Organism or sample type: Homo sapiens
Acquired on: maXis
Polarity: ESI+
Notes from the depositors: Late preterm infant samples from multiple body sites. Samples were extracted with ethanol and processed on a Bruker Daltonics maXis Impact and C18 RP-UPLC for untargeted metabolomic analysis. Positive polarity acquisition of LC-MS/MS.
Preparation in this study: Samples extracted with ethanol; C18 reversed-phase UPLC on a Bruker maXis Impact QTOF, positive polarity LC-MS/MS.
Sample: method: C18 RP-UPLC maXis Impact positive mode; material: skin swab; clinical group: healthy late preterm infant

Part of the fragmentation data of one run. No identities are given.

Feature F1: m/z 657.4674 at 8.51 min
MZ: 319.1408,337.1099,338.1135,339.1128,654.4724,655.4565,657.4674
int: 31,24,25,29,27,83,999

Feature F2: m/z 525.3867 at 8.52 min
MZ: 211.1001,483.3087,522.6103,523.3726,523.6102,525.3865
int: 24,11,13,75,21,999

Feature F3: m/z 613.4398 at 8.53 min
MZ: 317.1761,337.1106,459.2938,505.2915,610.3271,610.4147,611.4208,611.9171,613.4404
int: 41,21,20,20,21,31,321,183,999

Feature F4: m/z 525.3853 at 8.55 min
MZ: 83.0864,522.3608,522.5984,523.3693,525.3851
int: 24,35,44,197,999

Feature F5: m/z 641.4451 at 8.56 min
MZ: 117.0919,175.1328,305.1644,313.2061,325.2025,337.1123,338.1119,447.2978,638.4364,638.9240,639.4474,641.4474
int: 12,11,39,15,72,63,16,10,18,13,34,999

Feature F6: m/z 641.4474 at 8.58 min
MZ: 157.1231,305.1625,325.2049,331.2176,337.1110,338.1080,638.4294,639.4510,639.8859,641.4474
int: 9,80,86,10,60,9,21,28,9,999

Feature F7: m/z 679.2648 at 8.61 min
MZ: 199.1364,337.1097,338.1165,365.1421,366.1453,367.1531,675.5229,675.9688,676.4626,677.4665
int: 20,510,84,999,269,26,11,18,22,27

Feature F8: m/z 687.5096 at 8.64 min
MZ: 337.1053,349.1882,573.4196,684.4703,685.4994,687.5131
int: 30,145,32,43,474,999

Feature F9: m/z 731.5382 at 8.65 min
MZ: 337.1101,365.1457,393.2132,421.1820,421.2389,728.4653,728.5168,729.4102,729.5255,731.5411
int: 40,68,81,31,30,44,33,32,450,999

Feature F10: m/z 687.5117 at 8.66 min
MZ: 349.1900,640.9712,684.4409,685.4952,687.5128
int: 137,31,39,450,999

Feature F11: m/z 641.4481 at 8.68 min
MZ: 199.1657,305.1596,306.1688,325.2034,326.2042,337.1109,338.1084,638.4291,639.4142,639.4610,641.4463
int: 18,118,25,147,24,120,22,27,28,31,999

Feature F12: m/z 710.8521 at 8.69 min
MZ: 137.1080,157.1269,166.1316,175.1243,195.1492,337.1102,365.1425,366.1450,367.1532,389.2624,447.3013,564.3821,707.4090,707.5002,708.4438,708.5041
int: 58,74,53,42,43,120,999,439,52,73,52,44,79,275,46,183

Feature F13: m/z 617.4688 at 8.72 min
MZ: 269.9388,289.9484,309.9537,317.1780,331.9569,351.9626,353.9637,393.9764,413.9833,415.9783,427.3618,455.9913,457.9928,476.0010,477.9950,494.0147,540.0149,558.0297,614.4287,614.4745,615.4462,617.4692
int: 53,58,39,94,68,91,52,139,123,163,53,162,52,178,257,39,945,362,43,74,158,999

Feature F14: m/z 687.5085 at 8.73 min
MZ: 337.1145,349.1908,365.1398,640.4363,685.4957,687.5132
int: 31,109,30,43,588,999

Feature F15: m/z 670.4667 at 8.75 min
MZ: 325.2047,365.1397,389.2549,564.3903,667.4062,667.5245,668.4204,668.5217,670.4652
int: 17,42,18,14,35,56,36,25,999

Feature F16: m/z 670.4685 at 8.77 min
MZ: 117.0923,175.1334,255.1657,325.2000,337.1201,365.1429,389.2604,505.3428,667.4227,667.5169,668.3847,668.4388,668.5305,670.4667
int: 11,9,8,13,9,27,18,8,40,28,8,14,21,999

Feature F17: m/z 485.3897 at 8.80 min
MZ: 483.3492,485.3884
int: 98,999

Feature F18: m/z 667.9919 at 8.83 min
MZ: 157.1055,186.1256,233.1798,325.2068,365.1396,389.2571,447.2986,505.3401,621.4244,664.4752,665.5042,666.4417
int: 208,235,193,361,618,398,364,220,217,599,999,386

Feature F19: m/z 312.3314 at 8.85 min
MZ: 88.0779,105.0352,149.0618,310.3138,312.3309
int: 90,253,566,37,999

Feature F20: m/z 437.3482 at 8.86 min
MZ: 85.1031,109.1055,187.1529,419.3337,420.3437,437.3485
int: 10,15,11,18,9,999

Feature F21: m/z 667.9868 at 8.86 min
MZ: 115.0808,325.2068,365.1419,459.3299,664.4803,664.9373,665.4566,665.5037
int: 216,266,655,573,602,202,634,999

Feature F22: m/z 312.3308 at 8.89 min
MZ: 105.0345,105.0710,115.9677,116.9737,135.0814,139.9898,141.9817,149.0618,150.0662,175.1495,312.3307
int: 239,42,45,239,187,85,49,999,46,54,769

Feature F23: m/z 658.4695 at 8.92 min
MZ: 115.0775,305.1590,306.1659,311.1834,329.1965,337.1154,369.2272,387.2423,389.2567,445.2812,446.2805,447.3005,487.3286,503.3291,504.3272,505.3452,563.3789,655.4462,655.9443,656.4529,656.4938,656.9431
int: 684,882,247,168,165,163,158,210,136,251,131,188,148,237,141,150,136,999,809,281,235,165

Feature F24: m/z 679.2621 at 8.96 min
MZ: 87.0452,108.0867,117.0932,157.1213,175.1359,233.1790,243.1013,337.1092,338.1161,339.1185,365.1411,366.1455,367.1513,677.4401
int: 16,32,29,15,28,12,17,440,96,14,999,211,34,24

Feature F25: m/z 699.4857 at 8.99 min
MZ: 99.0828,117.0930,175.1358,186.1249,233.1794,337.1103,349.1857,389.2543,447.3078,448.3115,459.3228,505.3398,563.3818,621.4269,679.4685,697.4774,697.5296,699.4863
int: 6,15,8,9,14,14,15,6,10,6,10,8,8,7,10,9,10,999

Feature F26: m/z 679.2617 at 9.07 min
MZ: 87.0457,108.0888,115.0776,117.0910,157.1249,175.1351,337.1097,338.1148,365.1410,366.1454,367.1458,381.3897,645.6392,646.6329,677.4609
int: 18,18,29,26,19,25,451,95,999,215,33,25,32,12,36

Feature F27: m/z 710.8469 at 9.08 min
MZ: 87.0433,108.0868,115.0768,117.0924,137.1065,157.1099,166.1268,175.1352,233.1783,244.1702,337.0990,365.1417,366.1451,371.2360,389.2549,447.2942,505.3418,563.3816,621.4224,679.4850,707.5012,708.4937
int: 38,100,56,155,69,42,43,82,117,38,93,999,504,37,50,40,69,55,54,39,213,73

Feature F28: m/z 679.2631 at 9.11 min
MZ: 100.1144,108.0864,115.0742,117.0933,175.1342,337.1085,338.1135,339.1117,364.3607,365.1411,366.1435,367.1478,381.3874,382.3910,645.6353,646.6375,663.6474,677.4481
int: 13,23,14,19,15,488,107,14,25,999,203,24,128,17,120,43,14,29

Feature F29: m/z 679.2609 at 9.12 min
MZ: 100.1143,115.0772,117.0934,175.1366,233.1807,243.1023,337.1094,338.1119,364.3620,365.1413,366.1458,367.1483,381.3904,382.3934,645.6387,646.6426,647.6340,663.6467,677.4621
int: 10,19,14,17,11,17,473,111,26,999,232,53,92,21,106,28,10,16,44

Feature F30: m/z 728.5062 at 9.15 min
MZ: 117.0926,186.1239,233.1758,447.2976,505.3466,563.3823,621.4246,679.4713,724.9768,725.5006,725.6231,725.8381,726.0361,726.1739,726.5063,726.8431,728.5060
int: 20,11,10,18,16,16,11,16,21,212,10,217,12,190,89,40,999
